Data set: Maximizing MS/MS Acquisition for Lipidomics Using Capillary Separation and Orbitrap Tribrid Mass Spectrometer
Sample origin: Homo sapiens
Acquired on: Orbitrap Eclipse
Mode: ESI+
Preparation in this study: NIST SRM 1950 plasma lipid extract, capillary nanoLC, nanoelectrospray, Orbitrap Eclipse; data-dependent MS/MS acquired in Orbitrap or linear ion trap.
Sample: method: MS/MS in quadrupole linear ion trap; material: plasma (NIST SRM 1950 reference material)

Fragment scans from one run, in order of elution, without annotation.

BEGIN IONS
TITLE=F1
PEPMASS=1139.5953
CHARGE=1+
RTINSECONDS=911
104.0630 100
123.1571 9
125.1180 8
183.7940 7
184.1091 51
483.3740 18
499.0740 5
502.3040 31
520.3180 93
521.3330 7
542.4620 7
561.5440 5
620.5040 7
726.4891 5
END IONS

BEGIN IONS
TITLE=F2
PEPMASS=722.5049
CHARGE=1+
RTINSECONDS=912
70.9821 17
87.0440 28
89.1040 100
104.0770 12
121.0160 18
131.0560 19
132.9850 92
149.0850 13
164.9890 11
177.0900 20
183.9860 17
247.1171 37
291.2241 57
335.3200 10
END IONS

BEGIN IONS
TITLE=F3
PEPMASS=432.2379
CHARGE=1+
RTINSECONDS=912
69.0131 5
85.0461 3
107.0701 3
111.0500 4
117.0151 6
119.0981 100
129.0260 3
133.0550 3
135.0320 35
147.1210 3
281.1260 4
299.2421 4
355.2831 5
397.3420 15
END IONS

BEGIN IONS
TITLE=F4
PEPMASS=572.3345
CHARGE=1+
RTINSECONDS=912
59.9950 1
86.1100 5
87.0711 1
88.0890 6
104.0801 30
105.1270 10
106.0270 2
133.1240 1
184.1030 100
185.0070 13
186.1040 7
389.3040 1
513.3080 2
554.4070 7
END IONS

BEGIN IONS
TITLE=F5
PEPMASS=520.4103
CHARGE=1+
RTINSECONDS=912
85.8730 1
86.9410 8
104.9540 100
105.9130 13
183.9990 17
240.2390 1
258.2071 14
337.3670 16
443.4170 6
502.4860 29
END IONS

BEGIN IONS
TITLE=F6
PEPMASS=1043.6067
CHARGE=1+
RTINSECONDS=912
104.0771 100
184.0780 77
185.0381 22
186.0851 20
337.2280 5
483.3330 79
503.2850 8
504.3690 7
520.2191 10
521.4490 28
522.4100 41
523.4531 20
524.4650 12
542.3540 37
END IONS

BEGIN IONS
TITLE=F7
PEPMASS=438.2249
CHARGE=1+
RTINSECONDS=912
86.0781 6
104.0571 78
105.0711 29
109.1010 5
133.0001 7
177.0170 11
184.0840 100
185.0201 36
227.1631 10
228.1890 13
323.2520 12
339.2471 8
379.3770 8
421.2290 21
END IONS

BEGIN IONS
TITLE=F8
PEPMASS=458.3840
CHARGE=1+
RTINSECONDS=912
56.9841 7
89.0461 50
121.0571 36
133.0990 58
165.0811 46
177.0851 10
184.1350 7
209.1190 22
227.0830 7
247.1261 16
291.1551 29
315.1371 100
412.1931 8
441.3911 21
END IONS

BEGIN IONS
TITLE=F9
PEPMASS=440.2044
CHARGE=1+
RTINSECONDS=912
56.9330 15
71.0281 24
84.9920 19
102.1201 40
133.1140 24
177.0130 24
184.0470 100
299.3651 34
340.1660 21
380.3441 15
387.4001 12
398.1530 15
422.3380 15
423.3410 21
END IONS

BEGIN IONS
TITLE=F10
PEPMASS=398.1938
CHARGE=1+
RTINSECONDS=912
57.0821 52
70.9970 57
73.0170 31
84.9881 100
88.1031 32
89.0130 51
97.0471 52
121.0441 70
135.1791 33
165.1250 34
166.0450 32
184.0380 35
380.2131 35
381.2520 31
END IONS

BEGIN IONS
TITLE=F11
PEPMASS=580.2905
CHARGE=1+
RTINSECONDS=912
102.0140 5
104.0991 20
105.1230 4
111.0790 5
119.0891 6
129.0740 4
133.0611 100
162.0190 4
183.9751 20
261.1330 4
279.0391 25
411.2330 21
521.3610 5
524.1830 4
END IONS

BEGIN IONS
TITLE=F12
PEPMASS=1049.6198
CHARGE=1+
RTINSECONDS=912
125.0570 11
184.0200 97
284.2120 11
466.2201 16
468.4871 14
471.1890 21
483.4221 42
502.2890 22
520.1230 25
520.4750 100
530.1851 16
542.4440 32
548.2571 19
990.6830 12
END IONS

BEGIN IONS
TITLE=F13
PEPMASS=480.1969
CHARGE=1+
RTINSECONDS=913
70.9871 6
81.0311 10
83.0381 7
88.9740 7
109.0110 6
111.0440 12
184.1391 9
223.1131 7
283.0980 9
297.1530 9
302.9881 6
337.2810 27
338.2090 20
339.3150 100
END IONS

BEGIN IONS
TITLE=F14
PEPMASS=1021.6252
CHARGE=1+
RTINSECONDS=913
86.0971 13
104.0670 100
146.9760 7
184.1790 5
337.2850 3
444.8811 3
445.3050 63
483.2920 86
504.3560 41
520.3990 5
521.3410 5
522.3430 3
542.4080 36
543.1801 3
END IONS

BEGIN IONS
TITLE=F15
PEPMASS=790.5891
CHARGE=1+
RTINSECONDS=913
71.0980 35
86.1070 16
86.9770 18
88.9910 100
89.9160 16
103.9730 36
117.0331 18
133.0330 96
134.0810 18
177.1531 15
184.0420 75
201.0290 20
520.2940 19
542.3221 15
END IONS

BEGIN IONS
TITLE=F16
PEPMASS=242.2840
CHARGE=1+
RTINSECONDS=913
40.9440 3
55.0280 1
57.0020 100
69.0930 2
71.0991 52
85.1100 26
END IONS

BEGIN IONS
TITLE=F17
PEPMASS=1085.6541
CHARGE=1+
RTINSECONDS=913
86.1171 9
104.1141 99
146.9460 11
198.1151 3
361.2770 2
383.3681 2
463.2040 2
482.8960 4
483.2761 75
506.8340 2
507.2921 100
542.3320 31
566.2681 32
566.7040 2
END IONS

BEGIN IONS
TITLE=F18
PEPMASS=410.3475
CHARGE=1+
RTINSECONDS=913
57.0220 70
71.0530 92
84.0210 18
85.0680 73
89.0740 100
95.0021 13
97.0600 12
102.1090 13
133.1550 86
176.9850 24
195.0921 28
239.1120 77
374.3930 13
393.2090 22
END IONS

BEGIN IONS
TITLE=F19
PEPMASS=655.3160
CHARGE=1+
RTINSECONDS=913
83.0140 9
181.0480 9
183.9630 2
227.0890 3
231.0620 2
257.0990 2
283.0310 8
313.0300 29
339.1790 2
369.1920 30
369.7310 2
487.1870 12
543.2030 100
599.3430 88
END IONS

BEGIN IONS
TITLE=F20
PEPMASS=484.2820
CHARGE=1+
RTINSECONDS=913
102.1310 9
104.0601 96
105.0850 40
106.1271 13
147.0240 87
147.9130 13
184.0980 100
185.1110 52
186.1240 32
285.1920 10
338.3170 75
360.1800 11
440.2940 22
466.4080 24
END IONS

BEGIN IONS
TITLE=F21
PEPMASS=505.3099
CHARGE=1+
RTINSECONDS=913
86.0981 12
89.0230 15
105.0880 21
121.0100 9
133.0950 15
134.1190 9
165.0330 8
166.0161 8
291.2060 11
361.1281 8
362.1830 19
445.2361 13
446.2320 100
488.4070 9
END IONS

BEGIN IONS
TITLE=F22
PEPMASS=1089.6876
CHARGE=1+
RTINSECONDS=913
104.1021 75
184.0860 100
185.0331 10
483.2780 15
484.3670 5
502.3070 8
503.3790 4
520.3270 30
521.3450 25
542.3961 7
552.3490 7
553.3670 6
570.4280 31
571.4710 32
END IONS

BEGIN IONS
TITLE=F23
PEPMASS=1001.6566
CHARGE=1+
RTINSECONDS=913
86.0620 7
104.0711 86
184.0110 100
185.0990 9
361.3330 14
465.2090 4
482.3360 17
483.3390 24
483.7350 5
484.2581 36
504.2961 8
520.4521 23
521.3550 28
522.3331 15
END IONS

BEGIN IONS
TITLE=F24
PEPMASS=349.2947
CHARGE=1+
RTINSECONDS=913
56.9310 100
68.9570 21
71.0840 89
83.0850 30
85.0541 77
89.0560 28
109.0301 19
133.1411 36
147.0790 56
149.0850 42
165.0091 37
261.2420 19
293.2430 54
331.2100 37
END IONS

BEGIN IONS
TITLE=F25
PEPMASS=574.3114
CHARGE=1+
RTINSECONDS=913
71.0291 25
87.0331 18
88.9951 100
104.0011 30
119.1070 59
121.1250 26
133.0701 67
134.0490 18
165.0500 30
183.9971 54
185.0040 18
291.1960 37
515.2340 30
574.3120 60
END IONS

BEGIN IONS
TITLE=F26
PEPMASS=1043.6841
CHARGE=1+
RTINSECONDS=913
86.0990 11
104.1180 100
105.1030 21
184.0621 75
185.0121 24
186.0441 21
483.3150 63
504.3010 12
520.3790 16
521.4050 42
522.3541 60
523.3391 45
524.3450 17
542.4210 34
END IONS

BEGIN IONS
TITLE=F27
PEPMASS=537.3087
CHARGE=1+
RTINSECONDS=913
104.1161 83
105.0790 24
149.0571 7
150.0670 9
184.0560 100
185.0621 25
281.1210 7
282.0851 8
299.0840 25
300.0050 42
415.0941 7
416.1270 14
464.1730 9
519.4050 25
END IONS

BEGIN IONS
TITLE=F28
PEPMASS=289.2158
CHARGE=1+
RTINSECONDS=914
56.9700 29
81.0780 23
95.0990 37
98.9941 100
109.1280 50
121.0710 56
148.9320 26
159.0960 30
187.1450 38
215.0700 23
229.1331 32
243.2700 46
247.2321 35
271.1360 77
END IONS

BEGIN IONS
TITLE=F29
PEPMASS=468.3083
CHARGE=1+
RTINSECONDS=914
57.0020 10
60.0381 2
71.0710 11
86.1040 6
89.0851 57
133.0520 54
177.1201 19
184.0040 100
195.0860 5
239.1181 5
258.1260 3
283.1721 57
450.2680 12
451.3661 5
END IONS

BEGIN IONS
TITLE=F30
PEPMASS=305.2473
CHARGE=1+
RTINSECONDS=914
54.9750 3
56.9300 3
69.0411 42
71.0921 2
83.0801 2
99.0660 4
111.1291 100
113.0811 4
143.1001 2
199.1460 6
212.2600 2
215.1190 4
231.0730 3
286.2071 2
END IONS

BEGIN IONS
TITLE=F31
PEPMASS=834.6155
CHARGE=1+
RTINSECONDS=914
71.0540 11
83.1161 11
87.0240 16
89.0210 100
104.1390 49
133.0490 91
177.0431 14
184.0760 55
257.1920 13
285.0710 17
299.0360 15
461.0161 11
483.2980 21
520.3101 14
END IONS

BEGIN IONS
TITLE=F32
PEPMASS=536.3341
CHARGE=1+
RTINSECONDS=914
86.0900 8
104.1251 99
105.1350 13
106.0691 6
149.0621 8
184.0500 100
185.0341 18
186.0921 14
223.1530 6
299.0030 17
300.0740 13
301.0150 26
417.0060 13
520.3660 22
END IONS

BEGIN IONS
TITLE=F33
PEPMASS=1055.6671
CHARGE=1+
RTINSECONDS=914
104.1101 76
124.9751 3
184.0760 100
483.2860 3
502.4150 5
518.3721 14
519.8801 2
520.3660 35
521.0381 2
536.3400 63
537.0090 2
615.2440 2
631.5670 2
652.0801 2
END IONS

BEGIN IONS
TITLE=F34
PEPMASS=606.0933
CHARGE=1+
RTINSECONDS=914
68.9790 8
83.9790 4
85.0201 4
86.0880 4
104.0950 7
112.0570 17
130.0181 100
184.0290 9
221.1291 6
225.0061 4
238.9800 11
295.0310 4
298.9290 6
590.0361 45
END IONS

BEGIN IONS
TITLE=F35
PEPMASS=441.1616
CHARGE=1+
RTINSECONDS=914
56.9390 14
71.0710 49
85.0740 24
99.0500 63
121.0731 100
133.0840 69
147.1010 15
165.0051 65
177.1261 13
209.0920 25
247.1750 32
291.2860 32
315.1601 33
352.1070 15
END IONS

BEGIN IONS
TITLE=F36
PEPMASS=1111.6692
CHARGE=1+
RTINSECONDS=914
86.0340 15
105.0960 2
147.0610 13
409.3260 4
483.2461 100
483.9160 4
533.2731 100
533.8331 2
534.2430 3
541.9521 4
542.3860 33
542.7840 2
592.3751 33
592.8590 4
END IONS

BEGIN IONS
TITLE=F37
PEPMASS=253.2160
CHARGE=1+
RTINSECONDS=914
56.9801 100
69.0120 48
70.9280 47
80.9881 64
83.0630 33
85.0680 30
95.0630 76
97.1060 35
98.9940 49
109.0530 56
123.0561 33
141.0240 49
197.1030 43
225.1220 43
END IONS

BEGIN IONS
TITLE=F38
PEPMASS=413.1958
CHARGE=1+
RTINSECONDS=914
68.8890 8
83.0000 13
94.9820 7
105.1411 9
111.0090 17
119.1031 10
129.0410 40
133.0090 100
135.0420 12
151.0621 7
184.1290 19
185.1200 13
279.1461 10
395.2770 12
END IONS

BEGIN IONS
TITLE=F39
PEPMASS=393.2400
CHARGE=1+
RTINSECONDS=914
56.9181 14
70.9861 16
83.0490 4
85.0730 10
89.0550 10
103.0090 10
113.0440 26
133.0471 5
149.0141 7
151.0150 5
169.0150 100
281.2900 4
337.1750 11
375.2200 9
END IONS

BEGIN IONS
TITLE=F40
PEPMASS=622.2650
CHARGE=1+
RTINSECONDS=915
86.1051 13
104.0670 100
184.0571 33
281.8860 19
314.0500 17
337.2260 7
393.1760 17
510.1291 11
517.0800 9
517.4180 9
520.2911 10
566.2900 47
576.1740 22
576.5240 17
END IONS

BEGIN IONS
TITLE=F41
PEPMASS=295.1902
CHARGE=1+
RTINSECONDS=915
57.0020 8
68.9830 3
73.0140 23
83.1050 3
85.0540 3
91.1121 23
95.0751 4
109.0581 3
123.0500 3
221.0740 3
225.0721 100
227.0110 15
249.1870 3
277.2141 5
END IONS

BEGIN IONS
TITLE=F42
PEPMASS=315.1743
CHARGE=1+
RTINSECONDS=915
89.1121 36
91.0431 40
92.0210 13
93.0720 18
95.0840 13
117.0471 74
121.0820 100
133.0370 15
139.0560 27
149.0350 23
164.9821 15
187.1280 15
203.1160 22
226.1750 12
END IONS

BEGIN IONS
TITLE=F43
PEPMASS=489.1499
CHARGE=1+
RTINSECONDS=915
95.0830 6
102.0780 5
105.0731 100
119.0440 8
123.0301 53
133.0250 9
135.0510 5
319.1060 6
389.2240 6
393.1640 11
401.0080 14
411.1650 77
419.0290 15
471.3611 6
END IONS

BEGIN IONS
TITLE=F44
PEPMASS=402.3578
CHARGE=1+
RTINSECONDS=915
73.0960 13
85.0001 30
86.0740 10
148.9890 21
167.0320 18
221.0361 52
225.0141 100
227.0460 17
239.0020 65
283.2241 89
295.1280 58
299.0481 29
313.0630 21
402.3540 79
END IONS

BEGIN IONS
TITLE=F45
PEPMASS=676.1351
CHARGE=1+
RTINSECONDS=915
69.9871 20
114.0900 4
119.0441 4
136.0410 4
137.0600 27
152.0620 13
154.0721 100
162.1390 4
163.0551 18
180.0361 66
194.0821 3
198.1371 43
509.9270 3
574.5810 3
END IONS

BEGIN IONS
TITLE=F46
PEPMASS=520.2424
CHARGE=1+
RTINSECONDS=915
86.9880 34
87.8660 12
105.9170 68
110.0820 2
125.9680 13
184.0330 78
199.1710 3
240.2081 4
258.1910 53
263.2990 2
307.3180 2
337.3550 57
443.3480 22
502.4430 100
END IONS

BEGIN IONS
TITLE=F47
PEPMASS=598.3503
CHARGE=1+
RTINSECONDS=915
83.0760 7
86.0671 4
102.1141 4
104.0861 4
133.1451 4
184.0930 100
184.9620 15
216.0880 8
283.0641 5
298.1711 10
313.0600 28
385.4280 7
487.0350 5
543.2750 43
END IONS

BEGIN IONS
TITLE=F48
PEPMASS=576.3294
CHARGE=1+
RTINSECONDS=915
86.0520 13
104.1341 100
118.9860 6
158.9980 35
184.0300 44
263.1890 8
281.0880 5
281.9680 15
314.0450 12
337.1650 8
379.3231 21
393.2370 12
517.2190 17
558.2920 7
END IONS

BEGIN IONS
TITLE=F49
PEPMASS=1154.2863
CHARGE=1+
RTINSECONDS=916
86.0740 44
104.1441 99
262.2860 16
483.3421 100
497.2090 18
516.9120 18
542.0660 42
542.5800 49
543.3120 15
559.8260 21
617.0350 26
635.2260 50
912.3101 27
1015.4521 44
END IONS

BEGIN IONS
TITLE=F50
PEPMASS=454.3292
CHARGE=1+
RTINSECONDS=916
56.9630 22
71.0201 21
84.9691 22
89.0380 64
102.0940 26
104.0331 100
133.0691 37
148.8820 16
177.0910 18
184.1721 30
239.0470 7
419.2711 9
436.2801 19
437.3701 11
END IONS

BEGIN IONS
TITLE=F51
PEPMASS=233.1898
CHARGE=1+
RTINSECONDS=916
57.0040 100
68.9920 27
83.0050 21
105.0010 23
107.1210 19
109.0790 23
121.0961 32
135.0081 35
149.0370 19
163.0830 26
176.9930 49
205.0000 24
214.9400 29
217.1310 33
END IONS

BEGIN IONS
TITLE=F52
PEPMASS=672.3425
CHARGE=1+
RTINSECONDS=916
88.9850 12
133.0651 13
151.0100 10
168.0320 100
180.8280 10
184.0550 86
369.2601 14
543.2631 31
598.1200 10
599.2590 88
621.3540 16
626.5430 10
637.3070 8
655.2900 56
END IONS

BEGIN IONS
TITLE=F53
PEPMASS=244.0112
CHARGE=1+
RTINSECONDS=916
55.0051 81
57.0020 6
72.9611 22
83.0920 100
85.0110 8
112.0050 10
129.9440 6
132.0640 6
157.9320 6
159.9920 32
162.0640 5
188.0691 7
215.9271 10
226.1770 6
END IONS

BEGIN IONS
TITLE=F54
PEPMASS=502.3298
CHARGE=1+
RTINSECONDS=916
71.0861 10
86.0630 16
89.0640 27
121.0760 10
133.0611 25
165.0551 14
166.0401 11
292.2661 11
293.3061 13
360.2470 14
361.2370 23
363.2590 15
445.3040 100
487.3741 16
END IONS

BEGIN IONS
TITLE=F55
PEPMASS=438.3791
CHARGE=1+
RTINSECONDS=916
57.0200 11
70.9960 12
85.0891 10
86.1181 10
89.0460 28
102.0810 12
133.0701 19
183.9920 100
227.2680 18
239.2060 13
298.2061 11
338.2411 47
420.2850 16
421.3110 11
END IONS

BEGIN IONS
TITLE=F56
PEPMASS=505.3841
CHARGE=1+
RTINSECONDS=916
86.0670 13
88.9841 16
91.1200 9
104.0321 65
105.0550 21
133.0710 14
292.3030 10
294.2401 9
300.2270 10
361.2170 11
362.1681 18
445.3170 18
446.2560 100
488.3420 12
END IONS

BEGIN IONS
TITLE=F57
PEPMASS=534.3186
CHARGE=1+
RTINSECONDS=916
86.0790 10
104.0841 87
119.0070 17
120.1230 9
149.0090 11
184.0611 100
198.0110 26
221.0730 12
222.1800 10
239.0170 20
239.9970 15
300.1511 11
475.3010 17
516.1500 16
END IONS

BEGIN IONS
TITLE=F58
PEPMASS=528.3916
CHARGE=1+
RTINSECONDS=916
85.0760 23
87.0620 12
89.0611 100
104.1040 17
121.1171 42
133.0800 86
147.0470 13
165.1310 35
177.0571 16
184.0771 45
209.0871 14
247.2300 50
291.2191 63
403.3510 10
END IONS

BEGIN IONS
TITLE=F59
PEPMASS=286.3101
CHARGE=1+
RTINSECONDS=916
54.9890 19
56.9961 34
58.0860 15
68.9210 31
71.0930 18
81.0260 6
85.0400 22
109.1290 7
110.9830 11
125.0420 6
200.9520 19
240.0000 7
268.2940 100
268.7440 7
END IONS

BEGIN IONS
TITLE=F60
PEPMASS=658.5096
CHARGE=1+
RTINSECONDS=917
71.0420 37
85.0731 23
86.9950 12
89.0311 100
90.0830 11
102.1280 10
133.0801 78
174.9550 9
177.1420 22
184.1770 8
222.0601 8
242.3000 9
243.2260 9
642.4170 17
END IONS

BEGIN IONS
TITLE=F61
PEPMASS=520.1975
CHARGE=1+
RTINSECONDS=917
62.0790 1
86.0850 4
87.0650 6
103.9420 10
105.8631 23
125.8940 10
127.1141 1
183.8370 100
199.2060 2
240.1940 2
258.2220 30
337.4140 31
443.4360 12
502.4800 88
END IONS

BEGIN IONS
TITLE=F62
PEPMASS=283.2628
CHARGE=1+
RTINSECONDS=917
54.9191 19
55.9481 3
58.0480 4
68.9900 6
81.0540 7
83.1120 4
84.0800 6
88.0881 49
89.0461 25
95.0790 4
97.0321 4
142.0750 98
143.0791 100
266.2321 5
END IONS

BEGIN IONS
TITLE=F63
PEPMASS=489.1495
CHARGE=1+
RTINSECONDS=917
73.9691 12
99.0000 11
104.9861 100
105.9240 31
121.0550 12
123.0340 63
124.0670 24
183.9451 27
394.0591 13
411.1891 17
412.1130 77
419.9670 13
431.1520 42
431.4931 19
END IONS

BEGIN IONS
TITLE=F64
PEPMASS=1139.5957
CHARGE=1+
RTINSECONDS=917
104.1221 100
183.8390 17
184.1630 65
185.0860 16
483.3830 75
520.2550 35
521.2270 49
552.3500 24
572.2101 16
575.9800 16
592.2600 19
621.1381 18
779.3220 29
1015.5990 17
END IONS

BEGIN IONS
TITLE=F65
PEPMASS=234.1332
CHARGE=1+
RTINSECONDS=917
55.0151 21
56.9541 20
70.9500 12
83.0090 13
89.0300 11
100.9991 15
111.0271 41
128.9050 13
147.0901 10
155.0440 56
172.9471 100
199.0951 12
216.1380 10
217.0950 73
END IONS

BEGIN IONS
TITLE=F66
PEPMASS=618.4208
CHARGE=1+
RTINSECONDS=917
72.9950 37
73.9961 11
89.1090 22
118.0411 20
121.1080 12
133.0560 36
165.0960 12
183.9980 100
185.1440 20
291.3170 11
300.9190 16
574.5870 10
583.4380 10
601.4031 13
END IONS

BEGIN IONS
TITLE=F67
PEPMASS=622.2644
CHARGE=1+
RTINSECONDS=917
104.0520 11
148.9991 23
166.9270 23
221.0551 73
225.0531 77
227.0570 14
239.0470 100
242.2940 8
281.2700 7
295.1010 63
299.0660 48
313.0740 11
355.0601 8
369.1400 36
END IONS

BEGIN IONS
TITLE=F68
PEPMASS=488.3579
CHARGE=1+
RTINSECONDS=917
74.0691 35
85.0670 9
86.9481 8
89.0970 13
102.0270 11
104.0640 12
119.0611 36
121.0380 11
123.1190 8
133.0730 13
135.0051 10
184.1141 9
388.3710 100
429.1150 11
END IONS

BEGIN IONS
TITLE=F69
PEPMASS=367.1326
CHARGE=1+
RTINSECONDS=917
57.9961 5
58.9451 5
80.9960 5
83.1110 8
97.1310 12
101.0930 50
109.1170 5
133.0781 5
197.1270 99
198.0560 100
245.0501 5
315.1950 5
333.1540 8
350.2431 8
END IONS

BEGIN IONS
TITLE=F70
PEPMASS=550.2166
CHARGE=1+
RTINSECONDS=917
105.0951 17
184.1190 100
221.0511 17
222.1171 15
223.0060 18
227.0331 19
239.0670 22
240.1010 23
241.0020 21
300.1640 15
356.7320 19
384.6830 34
468.7580 18
535.3470 18
END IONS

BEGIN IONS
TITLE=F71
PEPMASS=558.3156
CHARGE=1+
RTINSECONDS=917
74.0970 10
89.0860 7
104.0851 90
105.0220 20
119.0601 30
120.0590 15
132.9641 7
184.1770 4
242.2760 16
376.3170 10
499.2751 16
500.2990 100
541.0831 7
541.5380 5
END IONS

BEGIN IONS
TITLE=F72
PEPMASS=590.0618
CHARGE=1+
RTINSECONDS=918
71.0651 20
85.1021 16
89.0090 95
121.0670 22
130.0421 85
133.1481 100
165.0491 34
177.0760 31
209.0230 18
247.1490 39
291.2271 90
335.2061 14
447.2960 19
573.4580 32
END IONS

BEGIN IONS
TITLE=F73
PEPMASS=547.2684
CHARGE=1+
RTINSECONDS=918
71.0881 25
89.0441 93
119.1380 49
121.0701 22
133.0780 100
134.0910 24
165.1210 34
177.1320 27
184.1190 54
248.1841 30
291.2280 34
292.2380 64
404.2020 44
530.4180 55
END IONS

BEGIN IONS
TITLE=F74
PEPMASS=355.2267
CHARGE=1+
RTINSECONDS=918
67.0270 14
72.9461 68
91.0161 68
95.0930 17
109.0950 12
121.0260 13
177.1461 75
191.1470 69
199.0680 21
255.2200 30
268.8920 13
284.9820 100
299.2670 77
337.2361 19
END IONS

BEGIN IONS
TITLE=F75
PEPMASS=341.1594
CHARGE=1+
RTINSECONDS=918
54.9510 18
56.9790 7
68.9810 8
71.0500 7
73.0530 51
81.0510 6
83.0790 13
85.0191 78
91.0751 41
95.1031 6
97.0891 8
99.0240 100
323.2520 10
324.8801 19
END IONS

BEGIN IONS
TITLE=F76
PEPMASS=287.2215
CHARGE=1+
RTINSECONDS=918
54.9101 22
56.9750 27
68.9820 71
82.9881 25
99.0210 65
111.0710 94
145.0171 22
158.9970 21
161.0970 28
175.0700 21
179.9980 100
181.0000 70
241.1290 21
269.0850 51
END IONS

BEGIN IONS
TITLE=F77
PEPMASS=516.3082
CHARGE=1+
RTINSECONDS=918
84.9980 6
86.0630 7
102.0701 54
103.0111 9
104.1311 63
119.0720 17
133.1580 4
135.1610 4
146.9760 8
183.9710 9
247.2121 5
291.2931 6
311.3091 3
457.2711 100
END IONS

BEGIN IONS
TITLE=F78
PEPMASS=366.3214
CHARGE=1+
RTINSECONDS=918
56.9561 46
71.0660 100
83.0380 22
85.0720 92
89.0780 71
95.0781 26
101.0000 34
123.1340 39
133.0770 44
151.0260 51
195.1420 34
348.1010 35
348.4100 24
349.1471 24
END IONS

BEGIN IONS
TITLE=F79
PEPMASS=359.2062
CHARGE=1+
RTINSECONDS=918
89.0930 42
91.0340 4
93.0460 14
95.1070 6
99.0120 23
100.0461 11
119.0311 4
121.0711 100
133.0450 18
147.0140 7
165.0161 32
270.2020 5
341.2151 4
359.2020 18
END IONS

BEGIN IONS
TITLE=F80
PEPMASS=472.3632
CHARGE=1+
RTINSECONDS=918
71.0270 26
85.0880 17
88.9901 16
103.0530 100
105.1010 23
109.0721 18
121.0730 22
127.1271 69
147.0781 16
165.1001 29
247.2130 29
271.1480 27
291.2520 20
437.2910 16
END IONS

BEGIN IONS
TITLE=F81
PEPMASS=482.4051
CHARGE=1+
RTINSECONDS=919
60.0481 2
86.0521 6
87.0900 2
104.1050 77
105.1031 22
125.0420 1
147.0000 8
184.0880 100
185.0410 32
258.0901 2
300.2650 4
337.3220 5
406.2570 2
465.3510 20
END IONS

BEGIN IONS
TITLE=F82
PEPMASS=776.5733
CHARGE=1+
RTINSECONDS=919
71.0161 19
83.0700 11
87.0821 9
89.0430 100
104.0681 18
117.0910 22
133.0480 48
177.0900 13
184.0980 36
494.2060 9
535.1620 11
672.1970 10
716.3931 11
758.1080 11
END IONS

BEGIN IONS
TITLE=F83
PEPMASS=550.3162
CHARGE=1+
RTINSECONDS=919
119.1111 100
133.0741 15
135.0130 9
149.1051 14
167.0200 12
183.9960 9
221.1051 45
225.0831 31
237.1860 24
239.0381 63
295.0800 29
299.0591 26
313.0771 6
369.1601 21
END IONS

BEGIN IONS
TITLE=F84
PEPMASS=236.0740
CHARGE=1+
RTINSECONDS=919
55.9780 6
56.9831 32
57.9700 10
76.9960 9
81.0371 6
95.0571 47
96.0690 6
104.0780 12
104.9510 9
133.0810 8
140.9951 47
179.0410 10
180.1920 28
218.9471 100
END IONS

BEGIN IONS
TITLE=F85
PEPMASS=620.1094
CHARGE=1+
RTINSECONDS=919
99.0891 100
119.0500 2
133.1380 2
142.0681 17
184.1000 5
242.1620 1
387.6830 2
437.3130 1
445.1431 1
513.8790 1
END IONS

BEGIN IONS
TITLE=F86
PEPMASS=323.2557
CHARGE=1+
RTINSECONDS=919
57.0760 16
69.0820 8
71.0121 9
95.0870 7
97.0751 6
99.0151 31
109.0940 11
119.0410 8
123.0960 11
137.0220 6
211.0880 25
263.0561 6
267.1891 100
305.2071 18
END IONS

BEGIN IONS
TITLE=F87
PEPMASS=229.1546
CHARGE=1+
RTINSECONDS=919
54.9571 14
57.0461 13
69.0270 31
83.0430 13
97.1080 8
100.0820 100
108.0500 30
109.0810 13
114.0741 14
115.0890 11
145.1180 14
151.0480 11
159.0680 14
173.1290 11
END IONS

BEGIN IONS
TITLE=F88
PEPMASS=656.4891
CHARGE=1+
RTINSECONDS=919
85.0230 4
133.0420 7
135.0661 19
241.9120 2
281.2060 4
313.1860 5
369.1541 18
415.1160 6
415.4281 3
544.1851 5
583.2380 31
600.2970 7
639.3201 100
639.9280 3
END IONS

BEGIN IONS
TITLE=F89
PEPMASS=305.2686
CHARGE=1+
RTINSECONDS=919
56.9681 91
69.0410 52
70.9850 68
81.0620 42
85.0310 69
95.0780 52
109.0930 55
111.0980 75
112.1470 66
123.1100 52
134.9910 40
163.9410 46
269.1430 55
287.2191 100
END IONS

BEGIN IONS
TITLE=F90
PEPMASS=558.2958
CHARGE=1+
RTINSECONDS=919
70.9861 3
85.0690 3
89.0530 11
90.0740 2
119.0810 100
133.1071 18
176.9601 2
242.2420 3
243.2391 3
283.0640 3
371.2930 4
372.1871 3
393.2210 12
539.2631 2
END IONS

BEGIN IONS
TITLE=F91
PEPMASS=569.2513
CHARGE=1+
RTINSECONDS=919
86.0680 15
104.0090 53
105.1120 13
146.9111 52
147.9090 10
184.0500 76
185.0031 16
363.2941 8
364.3110 30
386.2721 15
435.2310 19
509.3230 19
510.2321 100
551.3411 15
END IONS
